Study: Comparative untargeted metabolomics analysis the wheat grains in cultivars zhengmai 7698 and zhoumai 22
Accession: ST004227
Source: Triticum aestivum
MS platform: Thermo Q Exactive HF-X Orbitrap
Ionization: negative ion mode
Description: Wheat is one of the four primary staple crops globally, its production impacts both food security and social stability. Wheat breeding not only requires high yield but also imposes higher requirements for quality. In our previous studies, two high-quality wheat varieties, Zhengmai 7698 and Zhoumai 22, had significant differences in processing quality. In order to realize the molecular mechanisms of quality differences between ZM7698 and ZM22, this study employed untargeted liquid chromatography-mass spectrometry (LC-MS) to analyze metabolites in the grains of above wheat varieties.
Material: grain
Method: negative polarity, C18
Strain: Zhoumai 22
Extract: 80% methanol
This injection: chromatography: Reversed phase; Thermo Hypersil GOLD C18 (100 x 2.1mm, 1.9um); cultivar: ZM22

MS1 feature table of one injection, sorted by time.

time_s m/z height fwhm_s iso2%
77 266.9791 4.9e6 3 -
77 600.8812 4.9e6 2 -
77 586.9515 4.3e6 3 -
77 244.8346 4.0e6 3 -
77 455.0125 3.4e6 4 -
77 246.8318 3.4e6 3 -
77 588.9485 3.2e6 3 -
77 380.7677 2.8e6 3 -
77 136.8906 2.8e6 2 -
77 317.8513 2.7e6 3 -
77 169.0192 2.5e6 3 -
77 169.9853 2.3e6 3 -
77 382.7647 2.3e6 3 -
77 245.9159 2.3e6 3 -
77 319.8486 2.3e6 2 -
77 306.8351 2.2e6 3 -
77 662.8820 2.1e6 2 -
77 456.6977 2.1e6 2 -
77 207.9596 2.1e6 3 -
77 488.7769 2.0e6 2 -
77 454.7003 1.7e6 2 -
77 660.8846 1.7e6 2 -
77 621.0283 1.6e6 2 -
77 453.7846 1.4e6 2 -
78 513.0186 7.2e6 4 43
78 132.9452 6.7e6 4 -
78 267.9631 3.0e6 3 -
78 134.9423 2.9e6 4 -
78 127.0502 2.8e6 4 -
78 218.9941 2.8e6 3 -
78 158.8458 2.8e6 3 -
78 287.9813 2.7e6 3 -
78 220.0321 2.6e6 3 -
78 153.8677 2.3e6 2 -
78 513.8702 2.2e6 2 -
78 132.8668 2.0e6 3 -
78 166.8323 1.7e6 3 -
78 379.8517 1.7e6 2 -
78 134.8639 1.5e6 2 -
78 305.9190 1.4e6 2 -
78 140.0108 1.3e6 3 -
78 201.8015 9.1e6 3 -
78 232.9021 7.8e6 4 -
78 277.0694 6.9e6 3 -
78 124.0063 6.7e6 4 -
78 257.9343 5.8e6 2 -
78 366.0047 5.5e6 3 -
78 271.1036 4.7e6 4 -
78 439.9375 4.3e6 2 -
78 368.0019 4.1e6 3 -
78 441.9348 4.1e6 3 -
78 268.9835 3.9e6 2 -
78 515.8671 3.5e6 2 -
78 501.9379 3.2e6 2 -
78 154.9273 2.9e6 4 -
78 708.1219 2.9e6 3 -
78 261.0381 2.7e6 4 -
78 318.9757 2.4e6 3 -
78 389.1328 2.2e6 2 -
78 316.0124 2.2e6 3 -
78 269.0878 2.2e6 3 -
78 503.9351 2.1e6 2 -
78 575.0185 2.0e6 3 -
78 279.0666 2.0e6 4 -
78 266.0883 1.9e6 4 -
78 710.1191 1.8e6 3 -
78 495.0081 1.5e6 3 -
78 430.0020 1.4e6 2 -
78 207.8362 1.3e6 2 -
78 378.9972 1.3e6 3 -
78 270.9809 1.3e6 2 -
79 421.0754 9.9e6 4 -
79 219.9780 6.1e6 2 -
79 171.0055 5.9e6 4 -
79 174.0450 4.5e6 3 -
79 184.0011 4.4e6 2 -
79 193.8151 4.2e6 3 -
79 281.9787 3.6e6 2 -
79 176.9352 3.6e6 3 -
79 279.0486 3.5e6 2 -
79 247.0588 3.5e6 3 -
79 428.0049 3.4e6 2 -
79 110.9840 3.3e6 3 -
79 300.0489 3.3e6 4 -
79 211.0819 3.3e6 3 -
79 293.0991 3.2e6 3 -
79 231.0273 3.2e6 5 -
79 176.0421 3.1e6 3 -
79 283.0671 3.0e6 4 -
79 273.0381 2.8e6 4 -
79 367.0647 2.6e6 3 -
79 280.0356 2.1e6 3 -
79 259.0223 1.7e6 5 -
79 313.1252 1.5e6 2 -
79 241.0116 1.4e6 5 -
79 259.0133 1.3e6 4 -
79 337.0542 1.3e6 2 -
79 225.0612 7.9e6 5 -
79 583.1280 7.9e6 6 -
79 175.0464 7.8e6 2 -
79 168.9803 7.7e6 4 -
79 218.0255 7.0e6 2 -
79 219.0982 5.8e6 3 -
79 355.0882 5.3e6 5 -
79 307.1147 5.1e6 3 -
79 124.9902 3.9e6 3 -
79 176.0555 3.7e6 2 -
79 338.0665 3.0e6 3 -
79 381.0984 2.8e6 3 -
79 163.0603 2.2e6 15 -
79 260.0886 1.9e6 2 -
79 105.0181 1.8e6 9 -
79 255.0719 1.8e6 4 -
79 102.0548 1.7e6 2 -
79 560.1500 1.7e6 4 -
79 162.0400 1.7e6 4 -
79 203.0667 1.5e6 3 -
79 457.1200 1.4e6 2 -
79 325.0778 1.4e6 4 -
79 228.0637 1.4e6 5 -
80 221.0660 9.7e6 13 -
80 154.0444 7.2e6 2 -
80 271.0493 6.7e6 3 -
80 606.0743 6.1e6 2 -
80 513.1226 4.1e6 2 -
80 227.0768 3.8e6 9 -
80 347.1193 3.7e6 2 -
80 193.0127 3.3e6 2 -
80 250.0929 3.0e6 2 -
80 118.0498 2.8e6 4 -
80 343.1247 2.7e6 7 -
80 228.0544 2.6e6 2 -
80 132.0333 1.9e6 4 -
80 182.9961 1.8e6 2 -
80 656.2172 9.6e6 2 30
80 162.0763 8.9e6 2 -
80 495.1121 7.7e6 3 -
80 474.1466 5.8e6 2 -
80 517.1639 5.7e6 2 -
80 453.1020 5.2e6 2 -
80 349.0905 4.1e6 3 -
80 114.0296 3.6e6 2 -
80 556.1646 3.5e6 2 -
80 256.0591 3.2e6 2 -
80 494.1649 3.1e6 2 -
80 718.2176 2.9e6 2 -
80 407.0953 2.3e6 4 -
80 749.2126 2.1e6 8 -
80 280.1036 1.3e6 2 -
81 537.1677 9.6e6 2 -
81 197.0659 8.9e6 9 -
81 473.1627 8.9e6 4 -
81 679.2167 6.7e6 8 -
81 1115.4120 6.5e6 2 -
81 998.3339 6.4e6 4 -
81 722.2012 5.0e6 5 -
81 1277.4641 4.9e6 1 -
81 437.0968 4.2e6 3 -
81 579.1778 3.9e6 14 -
81 1187.3480 3.8e6 11 -
81 657.1654 3.5e6 9 -
81 587.1588 3.3e6 3 -
81 699.2201 3.2e6 8 -
81 953.3604 3.0e6 2 -
81 189.0874 2.9e6 12 -
81 581.1937 2.7e6 3 -
81 599.1494 2.7e6 9 -
81 378.9446 2.4e6 4 -
81 319.0798 2.0e6 5 -
81 644.2176 1.9e6 13 -
81 1322.4385 1.8e6 8 -
81 351.0881 1.3e6 3 -
81 662.1795 7.5e6 10 -
81 1160.3847 6.2e6 4 59
81 415.1456 5.0e6 14 -
81 379.0539 4.6e6 4 -
81 615.1536 4.4e6 13 -
81 806.2702 4.1e6 10 -
81 651.2193 3.3e6 8 -
81 1027.2962 3.2e6 12 -
81 540.9042 2.3e6 3 -
81 398.1302 2.3e6 11 -
81 133.0424 6.4e6 1 -
81 221.5365 5.0e6 7 -
81 661.2062 4.8e6 12 -
81 477.1468 4.1e6 6 -
81 499.1527 3.9e6 2 -
81 541.0868 3.4e6 3 -
81 499.1710 2.2e6 8 -
82 133.0068 8.9e6 3 -
82 669.2102 8.5e6 10 -
82 221.0298 7.9e6 5 -
82 191.0088 7.2e6 7 -
82 521.1720 7.1e6 11 -
82 191.0326 4.4e6 6 -
82 285.0650 4.0e6 10 -
82 279.0390 3.1e6 4 -
82 191.0030 2.6e6 3 -
82 357.0858 2.3e6 9 -
82 812.2681 2.2e6 7 -
